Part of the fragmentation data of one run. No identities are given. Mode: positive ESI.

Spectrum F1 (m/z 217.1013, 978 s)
119.1104; 56
121.1269; 81
133.1355; 193
143.1443; 47
147.0769; 102
149.0846; 447
157.1297; 1000
158.0084; 361
159.0937; 182
161.1754; 241
173.1585; 551
175.1484; 655
176.1115; 446
177.0598; 42
189.2360; 540
199.1456; 879
211.2302; 41
215.0953; 72

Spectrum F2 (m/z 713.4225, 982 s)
159.0376; 45
216.0555; 684
298.1583; 672
416.3150; 156
499.3262; 1000
500.2964; 110
538.4121; 53
581.4958; 425
582.5330; 68
695.4268; 48

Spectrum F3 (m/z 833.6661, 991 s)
281.0414; 125
355.1311; 431
356.0066; 245
357.0983; 109
383.1488; 123
417.2155; 73
504.1701; 78
647.6527; 97
648.6471; 282
716.2616; 224
739.5659; 90
746.6058; 706
747.5295; 1000
748.2802; 117
774.1396; 151
797.6255; 94
815.4436; 385
816.2982; 249

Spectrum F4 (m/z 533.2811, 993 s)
117.0695; 50
176.9923; 41
195.0031; 1000
339.2900; 372

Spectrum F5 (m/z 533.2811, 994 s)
194.9737; 579
307.2738; 60
397.2484; 53
413.2563; 355
429.3056; 51
445.3629; 77
473.3145; 170
474.2336; 50
475.2573; 165
477.3740; 53
487.5647; 86
489.3016; 56
497.3783; 81
498.5532; 60
501.5298; 52
515.3386; 1000
516.5020; 765
524.9773; 60

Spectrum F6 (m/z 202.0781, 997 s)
84.0699; 42
141.0585; 681
142.1480; 343
156.1910; 43
158.1923; 50
160.1906; 61
161.0160; 48
171.8472; 47
183.0562; 45
184.1273; 1000
185.0899; 388

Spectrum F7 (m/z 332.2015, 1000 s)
149.1003; 91
169.1830; 119
210.1852; 83
212.2010; 204
219.1253; 697
226.1255; 83
234.2632; 105
247.1672; 99
255.1952; 221
262.2304; 82
265.7569; 133
270.2526; 132
275.9971; 164
287.3080; 110
288.2627; 115
297.2244; 304
314.3115; 1000
315.2205; 665

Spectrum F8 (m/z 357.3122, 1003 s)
105.0962; 53
217.1631; 61
219.1390; 94
227.1409; 340
228.1577; 386
233.1569; 58
235.1566; 48
237.1350; 232
265.2784; 64
279.2488; 40
283.3092; 57
301.1241; 60
311.2674; 44
321.2866; 83
325.3532; 47
339.2411; 1000
340.2470; 662

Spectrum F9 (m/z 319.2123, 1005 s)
137.0633; 120
149.0940; 69
165.0810; 45
179.1786; 116
197.1380; 885
207.0522; 173
245.2222; 45
259.2018; 55
261.2737; 108
263.0886; 1000
273.3030; 63
283.1515; 85
287.1927; 42
291.2554; 65
301.2095; 593
302.1060; 54

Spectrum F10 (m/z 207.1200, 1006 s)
91.0393; 365
129.0579; 1000
163.2010; 42
189.1338; 824
203.1443; 46

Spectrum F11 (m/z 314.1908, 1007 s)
117.0550; 1000
167.1879; 41
193.0744; 156
195.1178; 137
219.2681; 181
220.1448; 368
231.1014; 43
237.2163; 85
257.2708; 41
259.2192; 59
269.2201; 67
287.2859; 69
297.2062; 548
298.2096; 891

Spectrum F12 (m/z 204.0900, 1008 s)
144.1287; 97
176.1808; 44
197.1376; 61
198.1361; 380
199.0714; 282
200.0680; 1000
200.9600; 73
202.1050; 712

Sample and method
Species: Homo sapiens
Acquired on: LTQ Orbitrap Velos
Study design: Lipidomics of primary human airway epithelial cells infected with recombinant icMERS-CoV or mock-treated, sampled over a 0 to 48 h time course. The design compares infected with time-matched mock cells to define the host lipid response.
Preparation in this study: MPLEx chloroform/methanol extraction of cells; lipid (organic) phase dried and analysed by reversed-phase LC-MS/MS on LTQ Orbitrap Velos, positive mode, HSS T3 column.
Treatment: icMERS-CoV infection
Method: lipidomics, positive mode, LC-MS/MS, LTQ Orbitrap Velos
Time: 48 h
Extract: MPLEx chloroform/methanol, lipid phase
Material: primary human airway epithelial cells
Project: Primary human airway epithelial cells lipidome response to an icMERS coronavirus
